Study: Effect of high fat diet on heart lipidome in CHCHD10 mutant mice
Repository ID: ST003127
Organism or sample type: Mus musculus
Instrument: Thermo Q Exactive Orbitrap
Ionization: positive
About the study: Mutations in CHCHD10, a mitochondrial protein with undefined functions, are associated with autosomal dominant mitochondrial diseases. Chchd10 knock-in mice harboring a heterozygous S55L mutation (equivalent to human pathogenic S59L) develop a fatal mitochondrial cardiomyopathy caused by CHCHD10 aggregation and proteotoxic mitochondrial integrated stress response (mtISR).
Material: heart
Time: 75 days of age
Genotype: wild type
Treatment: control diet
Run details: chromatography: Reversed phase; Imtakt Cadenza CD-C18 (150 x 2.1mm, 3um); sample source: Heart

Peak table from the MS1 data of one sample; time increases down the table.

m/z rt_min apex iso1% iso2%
608.3924 7.40 7.7e5 - -
666.3094 7.40 6.4e5 - -
371.1004 7.40 5.5e5 - -
838.5562 7.40 3.2e5 - -
647.3030 7.40 3.1e5 - -
614.3404 7.42 1.8e6 - -
608.3237 7.42 1.3e6 - -
554.1758 7.42 9.3e5 - -
850.5208 7.42 6.3e5 95 -
632.3336 7.42 4.4e5 - -
487.2779 7.42 4.2e5 - -
1112.2039 7.44 1.1e6 89 -
552.3282 7.44 1.1e6 58 -
813.5132 7.44 6.7e5 - -
442.3885 7.44 6.1e5 - -
506.3435 7.44 6.1e5 - -
1085.6884 7.46 4.8e6 71 28
506.3590 7.46 4.5e6 23 -
1070.2166 7.46 4.0e6 30 -
808.0325 7.46 3.7e6 79 -
543.3418 7.46 2.2e6 60 -
1058.7205 7.46 1.5e6 86 -
1005.6850 7.46 1.2e6 62 -
1074.1919 7.46 1.1e6 - -
561.8159 7.46 7.5e5 - -
823.4975 7.46 7.3e5 - -
780.5565 7.46 6.3e5 - -
551.3303 7.46 6.3e5 - -
812.5109 7.46 5.7e5 - -
524.0531 7.46 3.5e5 - -
482.3238 7.48 4.8e6 26 -
1074.6929 7.48 2.5e6 - -
564.3238 7.48 2.2e6 39 -
1075.1947 7.48 1.4e6 - -
341.3041 7.48 1.3e6 - -
805.0260 7.48 1.1e6 118 -
1027.6677 7.48 1.1e6 - -
1077.7011 7.48 8.4e5 - -
655.4385 7.48 7.3e5 - -
524.6889 7.48 6.1e5 - -
687.2782 7.48 4.1e5 - -
648.4232 7.48 3.2e5 - -
828.6028 7.49 5.8e6 46 13
1154.6925 7.49 1.3e6 56 -
679.4758 7.49 1.2e6 - -
374.3622 7.49 1.1e6 - -
758.5609 7.49 8.2e5 66 -
388.3419 7.49 7.7e5 - -
1100.6451 7.49 5.2e5 - -
548.3583 7.51 4.4e6 18 -
1073.7507 7.51 1.4e6 81 29
550.8275 7.51 7.2e5 - -
524.2830 7.51 5.5e5 - -
615.3435 7.53 6.9e5 - -
1095.7300 7.53 5.2e5 - -
626.2962 7.53 4.9e5 - -
604.3091 7.53 4.8e5 - -
568.3362 7.53 4.4e5 - -
572.3674 7.55 1.6e6 27 -
631.3289 7.57 1.6e6 29 -
666.3097 7.57 6.8e5 32 -
649.3640 7.57 3.9e5 - -
584.4733 7.57 3.9e5 - -
809.5773 7.59 4.0e5 80 -
714.5350 7.61 1.4e6 36 11
452.3128 7.61 6.8e5 25 -
427.2817 7.63 5.4e5 26 -
443.2552 7.63 4.9e5 28 -
300.2893 7.65 1.4e6 19 -
376.3181 7.69 1.7e6 22 -
393.2965 7.69 3.7e5 13 -
399.3938 7.71 7.6e5 26 -
392.2921 7.71 6.3e5 - -
594.2746 7.71 3.6e5 - -
694.4645 7.71 3.6e5 36 -
1049.6504 7.71 3.2e5 63 -
314.3412 7.73 4.6e6 21 3
354.3361 7.73 4.5e6 24 3
468.4044 7.73 8.5e5 37 -
510.3550 7.73 6.9e5 30 -
395.3632 7.73 4.5e5 29 -
588.2582 7.73 3.9e5 - -
860.5407 7.73 3.9e5 50 -
506.4199 7.73 3.4e5 32 -
398.3731 7.73 3.3e5 23 -
532.3370 7.73 3.1e5 - -
1027.6683 7.75 2.5e6 50 19
670.5094 7.75 1.8e6 40 9
1008.6067 7.75 1.4e6 32 -
838.5575 7.75 9.5e5 59 23
854.5521 7.75 7.1e5 48 -
996.6108 7.75 6.3e5 115 -
1019.5579 7.75 5.2e5 62 51
650.4384 7.75 5.1e5 35 -
856.5677 7.75 4.9e5 52 27
788.6142 7.75 4.4e5 36 -
810.6006 7.75 4.4e5 38 -
787.6037 7.75 4.3e5 - -
540.4459 7.75 4.1e5 25 -
760.5830 7.75 3.7e5 33 -
